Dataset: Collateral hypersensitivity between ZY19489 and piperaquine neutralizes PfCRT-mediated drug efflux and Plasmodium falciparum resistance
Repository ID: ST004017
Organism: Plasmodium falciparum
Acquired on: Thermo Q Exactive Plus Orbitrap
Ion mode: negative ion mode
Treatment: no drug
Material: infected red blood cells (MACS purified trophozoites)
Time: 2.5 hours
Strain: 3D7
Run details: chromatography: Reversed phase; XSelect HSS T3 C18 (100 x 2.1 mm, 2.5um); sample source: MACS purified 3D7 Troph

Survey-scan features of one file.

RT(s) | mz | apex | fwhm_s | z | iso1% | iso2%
920 | 251.112 | 4.2e5 | 10 | 1 | 8 | -
920 | 250.116 | 2.1e5 | 9 | - | - | -
920 | 258.102 | 1.3e5 | 7 | - | - | -
920 | 227.091 | 9.2e4 | 9 | - | - | -
920 | 374.256 | 9.1e4 | 7 | 1 | 24 | -
920 | 188.098 | 6.5e4 | 7 | - | - | -
920 | 442.210 | 2.1e5 | 4 | 1 | 23 | -
920 | 228.161 | 2.0e5 | 71 | - | - | -
920 | 471.225 | 5.9e4 | 5 | - | - | -
921 | 610.115 | 3.6e5 | 6 | 1 | 20 | 10
921 | 215.093 | 9.0e4 | 8 | - | - | -
921 | 111.082 | 4.4e5 | 12 | 1 | 8 | -
921 | 186.114 | 2.2e5 | 14 | 1 | 10 | -
921 | 226.070 | 6.2e4 | 7 | - | - | -
921 | 197.082 | 5.3e4 | 17 | - | - | -
922 | 279.107 | 2.1e5 | 7 | 1 | 10 | -
922 | 278.111 | 9.5e4 | 7 | - | - | -
922 | 174.954 | 5.8e4 | 5 | - | - | -
923 | 171.103 | 4.9e5 | 92 | - | - | -
923 | 143.072 | 4.4e5 | 90 | 1 | 7 | 21
923 | 225.114 | 4.3e5 | 7 | 1 | 14 | -
923 | 261.135 | 1.1e5 | 6 | - | - | -
923 | 204.125 | 8.3e4 | 19 | - | - | -
923 | 258.208 | 6.0e4 | 13 | - | - | -
924 | 188.093 | 1.5e5 | 7 | - | - | -
924 | 290.198 | 7.0e4 | 12 | - | - | -
925 | 657.944 | 1.2e5 | 5 | - | - | -
925 | 503.961 | 1.1e5 | 5 | - | - | -
925 | 174.954 | 6.1e4 | 7 | - | - | -
925 | 359.126 | 5.5e4 | 6 | - | - | -
926 | 465.984 | 2.6e5 | 6 | 1 | 9 | -
926 | 354.924 | 6.0e4 | 4 | - | - | -
927 | 168.104 | 1.9e5 | 10 | - | - | -
927 | 189.077 | 1.6e5 | 7 | - | - | -
927 | 579.029 | 1.6e5 | 6 | 1 | 19 | -
927 | 302.162 | 7.0e4 | 39 | - | - | -
928 | 399.324 | 1.1e5 | 8 | 1 | 25 | -
928 | 276.108 | 9.5e4 | 6 | - | - | -
928 | 227.130 | 1.1e5 | 7 | - | - | -
928 | 281.123 | 9.5e4 | 5 | - | - | -
928 | 202.109 | 8.0e4 | 8 | - | - | -
928 | 127.002 | 7.9e4 | 67 | - | - | -
928 | 627.125 | 5.9e4 | 6 | - | - | -
929 | 142.088 | 9.5e4 | 7 | - | - | -
929 | 495.082 | 1.1e5 | 8 | 1 | 21 | -
930 | 159.067 | 2.3e5 | 4 | 1 | 8 | -
930 | 153.016 | 1.0e5 | 19 | - | - | -
930 | 439.160 | 9.0e4 | 7 | 1 | 30 | -
930 | 360.131 | 7.5e4 | 8 | - | - | -
930 | 328.251 | 7.4e4 | 8 | - | - | -
930 | 443.230 | 7.4e4 | 8 | 1 | 26 | -
930 | 152.020 | 7.2e4 | 52 | - | - | -
931 | 274.167 | 5.3e5 | 8 | 1 | 15 | -
931 | 481.086 | 2.4e5 | 7 | 1 | 18 | -
931 | 323.132 | 1.9e5 | 7 | 1 | 16 | -
931 | 163.062 | 1.7e5 | 4 | - | - | -
931 | 543.967 | 1.4e5 | 6 | - | - | -
931 | 344.136 | 1.3e5 | 7 | 1 | 16 | -
931 | 385.188 | 1.2e5 | 7 | 1 | 24 | -
931 | 305.161 | 9.7e4 | 8 | - | - | -
931 | 123.625 | 8.7e4 | 4 | - | - | -
931 | 137.025 | 7.2e4 | 2 | - | - | -
931 | 337.148 | 6.6e4 | 8 | - | - | -
931 | 374.927 | 5.6e4 | 7 | - | - | -
931 | 457.246 | 1.2e5 | 8 | 1 | 29 | -
931 | 697.950 | 8.3e4 | 7 | - | - | -
931 | 409.560 | 6.8e4 | 4 | - | - | -
931 | 480.089 | 5.8e4 | 8 | - | - | -
932 | 603.263 | 1.3e5 | 7 | 1 | 38 | -
932 | 595.278 | 7.9e4 | 6 | 1 | 26 | -
932 | 506.974 | 9.9e4 | 6 | - | - | -
933 | 410.150 | 6.3e4 | 10 | 1 | 21 | -
933 | 388.946 | 3.3e5 | 6 | 1 | 6 | 3
933 | 264.943 | 6.6e4 | 4 | - | - | -
934 | 411.146 | 9.2e4 | 10 | - | - | -
935 | 504.945 | 2.0e5 | 7 | 1 | 11 | -
935 | 300.219 | 9.1e4 | 8 | 1 | 19 | -
935 | 638.033 | 6.5e4 | 6 | 1 | 18 | -
935 | 571.081 | 6.2e4 | 5 | 1 | 23 | -
935 | 534.198 | 5.7e4 | 6 | - | - | -
935 | 748.923 | 4.4e5 | 5 | 1 | 14 | 6
935 | 658.927 | 2.3e5 | 7 | 1 | 15 | 5
935 | 448.903 | 6.4e4 | 6 | - | - | -
936 | 552.895 | 2.4e5 | 5 | 1 | 7 | 5
936 | 462.900 | 1.6e5 | 8 | 1 | 6 | -
936 | 362.921 | 1.0e5 | 6 | - | - | -
936 | 387.167 | 9.6e4 | 6 | 1 | 20 | -
936 | 402.996 | 8.8e4 | 6 | - | - | -
936 | 770.905 | 6.3e4 | 5 | - | - | -
936 | 616.882 | 5.4e4 | 7 | - | - | -
936 | 706.878 | 9.5e4 | 5 | - | - | -
936 | 290.949 | 8.8e4 | 6 | - | - | -
936 | 355.416 | 5.8e4 | 5 | - | - | -
937 | 264.959 | 5.8e4 | 6 | - | - | -
939 | 771.950 | 4.1e5 | 6 | 1 | 14 | 5
939 | 303.193 | 2.8e5 | 11 | 1 | 14 | -
939 | 400.946 | 2.1e5 | 6 | 1 | 6 | -
939 | 286.167 | 1.5e5 | 15 | 1 | 15 | -
939 | 784.152 | 5.6e4 | 7 | 1 | 33 | -
940 | 505.966 | 7.0e4 | 8 | - | - | -
